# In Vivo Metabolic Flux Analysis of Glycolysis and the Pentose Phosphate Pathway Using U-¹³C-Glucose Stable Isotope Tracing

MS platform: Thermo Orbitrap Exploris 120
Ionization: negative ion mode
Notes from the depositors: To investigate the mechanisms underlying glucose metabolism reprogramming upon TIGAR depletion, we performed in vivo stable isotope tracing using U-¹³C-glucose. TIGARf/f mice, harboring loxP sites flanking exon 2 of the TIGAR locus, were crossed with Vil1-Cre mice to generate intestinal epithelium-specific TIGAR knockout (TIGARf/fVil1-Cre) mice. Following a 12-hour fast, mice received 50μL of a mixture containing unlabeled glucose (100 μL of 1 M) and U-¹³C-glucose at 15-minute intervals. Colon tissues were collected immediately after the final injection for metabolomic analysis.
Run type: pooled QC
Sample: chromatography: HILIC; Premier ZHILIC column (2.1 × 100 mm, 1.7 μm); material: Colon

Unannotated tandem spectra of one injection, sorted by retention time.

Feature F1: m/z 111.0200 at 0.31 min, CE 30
```
68.0257 : 0.22
111.0203 : 1.00
```

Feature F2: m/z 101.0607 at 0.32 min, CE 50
```
52.1192 : 0.08
61.3071 : 0.07
67.4332 : 0.08
68.5268 : 0.07
69.7895 : 0.07
101.0609 : 1.00
```

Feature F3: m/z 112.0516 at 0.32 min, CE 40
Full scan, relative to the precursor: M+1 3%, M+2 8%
```
52.5044 : 0.98
54.3396 : 0.82
79.5736 : 0.93
80.3112 : 1.00
100.3661 : 0.95
```

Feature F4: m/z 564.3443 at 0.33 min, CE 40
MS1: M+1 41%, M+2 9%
```
195.0035 : 0.01
201.0711 : 0.08
202.0788 : 0.23
203.0866 : 0.25
301.8993 : 0.01
358.7459 : 0.01
564.3439 : 1.00
```

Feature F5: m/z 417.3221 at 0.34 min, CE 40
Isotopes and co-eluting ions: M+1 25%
```
59.0138 : 0.20
82.0800 : 0.05
132.9957 : 0.05
135.0450 : 0.21
160.0219 : 0.04
201.0715 : 0.34
202.0788 : 1.00
203.0870 : 0.94
266.1629 : 0.04
316.3254 : 0.04
```

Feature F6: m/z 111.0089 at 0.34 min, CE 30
```
51.9118 : 0.60
111.0101 : 1.00
```

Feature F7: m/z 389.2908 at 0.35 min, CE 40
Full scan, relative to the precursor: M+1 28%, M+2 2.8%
```
59.0140 : 0.12
145.9167 : 0.05
164.0357 : 0.20
165.0388 : 0.05
201.0718 : 0.36
202.0788 : 1.00
203.0875 : 0.93
222.1093 : 0.04
299.7472 : 0.06
307.2641 : 0.10
```

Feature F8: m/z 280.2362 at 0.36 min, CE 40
```
201.0719 : 0.02
202.0788 : 0.05
203.0871 : 0.05
262.2258 : 0.01
280.2364 : 1.00
```

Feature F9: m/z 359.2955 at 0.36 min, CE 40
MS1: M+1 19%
```
59.0138 : 0.01
79.9572 : 0.01
80.9651 : 0.03
201.0711 : 0.05
202.0788 : 0.14
203.0866 : 0.14
283.8296 : 0.01
315.2330 : 0.01
315.3044 : 0.01
332.2268 : 0.07
342.9623 : 0.01
359.2953 : 1.00
```

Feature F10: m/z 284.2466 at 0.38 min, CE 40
```
201.0713 : 0.29
202.0788 : 1.00
203.0871 : 0.98
```

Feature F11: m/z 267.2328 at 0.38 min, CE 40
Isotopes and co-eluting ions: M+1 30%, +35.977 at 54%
```
94.9363 : 0.01
96.9601 : 0.01
98.9560 : 0.03
98.9639 : 0.01
201.0707 : 0.03
202.0788 : 0.10
203.0870 : 0.09
209.0719 : 0.02
223.0878 : 0.02
224.0956 : 0.01
251.0825 : 0.01
252.0904 : 0.05
267.2330 : 1.00
```

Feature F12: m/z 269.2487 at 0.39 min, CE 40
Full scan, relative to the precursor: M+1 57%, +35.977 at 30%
```
72.9932 : 0.03
201.0718 : 0.03
202.0788 : 0.09
203.0869 : 0.09
269.2485 : 1.00
```

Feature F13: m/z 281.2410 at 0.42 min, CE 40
```
201.0717 : 0.37
202.0788 : 1.00
203.0864 : 0.89
```

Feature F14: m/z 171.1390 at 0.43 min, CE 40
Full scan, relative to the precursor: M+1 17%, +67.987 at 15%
```
66.0098 : 0.01
171.1392 : 1.00
```

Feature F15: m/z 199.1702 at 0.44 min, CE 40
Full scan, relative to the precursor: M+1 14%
```
199.1704 : 1.00
199.2457 : 0.01
```

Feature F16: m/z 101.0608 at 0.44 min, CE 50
```
75.8210 : 0.07
101.0607 : 1.00
```

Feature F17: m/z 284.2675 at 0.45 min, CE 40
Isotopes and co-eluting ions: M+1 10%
```
74.0247 : 0.01
201.0709 : 0.04
202.0788 : 0.09
203.0872 : 0.11
284.2683 : 1.00
```

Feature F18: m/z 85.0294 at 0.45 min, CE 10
```
57.9933 : 0.09
85.0295 : 1.00
```

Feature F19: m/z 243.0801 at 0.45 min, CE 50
```
59.0139 : 1.00
148.0534 : 0.03
188.0367 : 0.02
197.1914 : 0.18
201.0712 : 0.25
202.0788 : 0.74
203.0868 : 0.74
205.1602 : 0.03
243.0787 : 0.06
```

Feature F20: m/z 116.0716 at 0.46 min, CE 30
```
99.9259 : 0.18
116.0718 : 1.00
```

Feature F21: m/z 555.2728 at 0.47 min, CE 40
```
59.0138 : 0.36
60.0173 : 0.03
78.9590 : 0.20
152.9960 : 0.08
168.0431 : 0.04
201.0714 : 0.07
202.0788 : 0.18
203.0868 : 0.20
224.0690 : 0.09
225.0714 : 0.04
255.2329 : 0.68
256.2362 : 1.00
283.2418 : 0.05
327.2326 : 0.16
480.3092 : 0.11
481.3129 : 0.93
555.2742 : 0.08
```

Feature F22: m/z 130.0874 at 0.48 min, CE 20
```
53.1444 : 0.03
110.3994 : 0.03
130.0873 : 1.00
```

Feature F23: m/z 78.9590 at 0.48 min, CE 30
```
78.9191 : 1.00
78.9593 : 0.73
79.0179 : 0.32
```

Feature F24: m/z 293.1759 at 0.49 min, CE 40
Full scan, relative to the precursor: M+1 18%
```
71.0137 : 0.06
96.9600 : 0.04
177.0918 : 0.04
192.1152 : 0.08
201.0718 : 0.05
202.0788 : 0.15
203.0869 : 0.14
205.1232 : 0.04
220.1468 : 0.46
221.1546 : 1.00
236.1053 : 0.69
293.1769 : 0.10
```

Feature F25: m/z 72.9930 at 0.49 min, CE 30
```
72.9932 : 0.04
73.0295 : 1.00
```

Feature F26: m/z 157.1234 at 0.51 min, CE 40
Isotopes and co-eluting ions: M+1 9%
```
157.0399 : 0.01
157.0899 : 0.01
157.1235 : 1.00
157.1749 : 0.01
```

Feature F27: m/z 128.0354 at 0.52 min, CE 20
```
71.4371 : 0.03
128.0356 : 1.00
```

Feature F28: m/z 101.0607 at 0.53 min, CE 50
```
100.9463 : 0.27
101.0609 : 1.00
```

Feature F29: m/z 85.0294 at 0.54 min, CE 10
```
57.9935 : 0.12
85.0294 : 1.00
```

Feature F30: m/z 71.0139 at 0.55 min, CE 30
```
71.0139 : 1.00
```
